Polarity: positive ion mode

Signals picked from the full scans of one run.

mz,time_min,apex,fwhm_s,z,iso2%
399.254,12.13,8.6e1,12,-,-
523.359,12.15,7.7e1,11,1,-
401.293,12.22,7.9e1,10,-,-
454.299,12.28,1.7e2,8,-,-
480.312,12.38,6.7e1,16,-,-
522.356,12.41,4.5e2,9,1,-
522.360,12.42,4.7e2,14,1,-
337.278,12.73,1.3e2,13,-,-
465.224,13.01,8.3e1,13,-,-
531.412,13.02,1.5e2,6,1,-
873.521,13.03,9.8e1,9,-,-
549.418,13.03,8.4e1,10,-,-
531.407,13.05,1.4e2,13,-,-
337.277,13.06,2.3e2,27,-,-
711.475,13.06,1.2e2,17,-,-
417.242,13.06,7.7e1,9,-,-
549.420,13.12,6.5e1,4,-,-
417.248,13.14,8.1e1,7,-,-
505.254,13.23,6.7e1,3,-,-
465.264,13.24,2.2e2,32,-,-
466.266,13.27,7.0e1,16,-,-
311.260,13.28,5.2e2,35,1,-
353.271,13.28,7.1e1,12,-,-
505.257,13.31,8.8e1,30,1,-
539.197,13.32,9.8e1,20,-,-
447.255,13.33,1.6e2,35,1,-
483.276,13.33,1.1e2,27,1,-
417.249,13.39,6.4e1,3,-,-
417.242,13.53,7.2e1,10,-,-
337.279,13.59,8.1e1,7,-,-
539.192,13.59,7.5e1,6,-,-
539.199,13.66,8.6e1,18,-,-
312.268,13.67,9.4e1,4,-,-
483.276,13.68,7.2e1,8,1,-
312.263,13.72,7.6e1,4,-,-
524.372,13.73,7.9e1,8,-,-
139.990,13.83,6.6e1,38,-,-
270.099,14.05,1.3e2,23,-,-
139.991,14.05,7.1e1,15,-,-
965.541,14.05,6.4e1,16,-,-
541.192,14.07,8.0e1,17,-,-
540.195,14.09,6.5e1,19,-,-
465.263,14.10,6.9e2,40,1,-
505.258,14.10,1.6e2,45,-,-
352.321,14.10,8.3e1,9,-,-
337.151,14.10,8.8e1,6,-,-
447.253,14.11,5.8e2,50,-,-
279.233,14.11,5.0e2,10,-,-
335.156,14.11,1.9e2,7,-,-
539.194,14.11,1.7e2,36,-,-
448.259,14.14,1.6e2,38,-,-
483.278,14.16,8.9e1,17,-,-
311.261,14.16,1.8e2,32,-,-
742.512,14.17,2.0e2,3,-,-
271.089,14.18,1.1e2,3,-,-
497.313,14.19,1.6e2,10,-,-
735.455,14.20,1.2e2,10,-,-
1193.730,14.20,6.7e1,10,-,-
729.498,14.21,1.7e2,10,-,-
756.528,14.22,3.6e2,9,1,-
742.505,14.22,2.6e2,3,1,-
384.195,14.22,2.2e2,12,2,-
385.194,14.22,1.2e2,6,2,-
625.325,14.22,1.2e2,5,2,-
271.092,14.22,1.0e2,6,1,-
811.532,14.22,6.5e1,5,1,-
531.405,14.23,1.1e3,10,1,9
733.452,14.23,9.7e2,10,1,-
739.428,14.23,1.6e2,9,2,-
335.263,14.23,1.5e2,10,1,-
433.245,14.23,6.8e1,6,-,-
1249.669,14.23,6.6e1,7,-,-
549.417,14.24,5.9e2,10,1,-
728.495,14.24,3.9e2,7,-,-
813.393,14.24,9.6e1,10,1,52
711.470,14.25,8.0e2,10,1,14
625.836,14.25,8.5e1,7,2,-
337.280,14.25,7.8e1,10,-,-
730.501,14.25,7.2e1,10,-,-
263.240,14.25,7.0e1,11,-,-
693.464,14.26,1.1e2,7,1,29
271.096,14.26,8.4e1,6,-,-
740.932,14.26,7.9e1,6,-,-
767.386,14.26,7.1e1,6,1,-
617.422,14.27,2.4e2,7,1,10
600.419,14.27,5.3e2,5,1,13
633.419,14.27,2.8e2,9,1,-
599.412,14.27,2.5e2,9,-,-
615.407,14.28,1.3e2,9,-,-
581.403,14.28,6.6e1,8,-,-
672.429,14.29,9.1e1,9,-,-
616.413,14.31,1.7e2,8,-,-
270.101,14.39,9.7e1,9,-,-
467.278,14.40,7.0e1,23,1,-
466.264,14.44,1.3e2,8,-,-
313.276,14.46,1.7e2,23,-,-
541.198,14.48,9.7e1,27,-,-
270.096,14.49,9.5e1,7,-,-
483.273,14.49,6.9e1,13,-,-
466.271,14.50,1.4e2,6,-,-
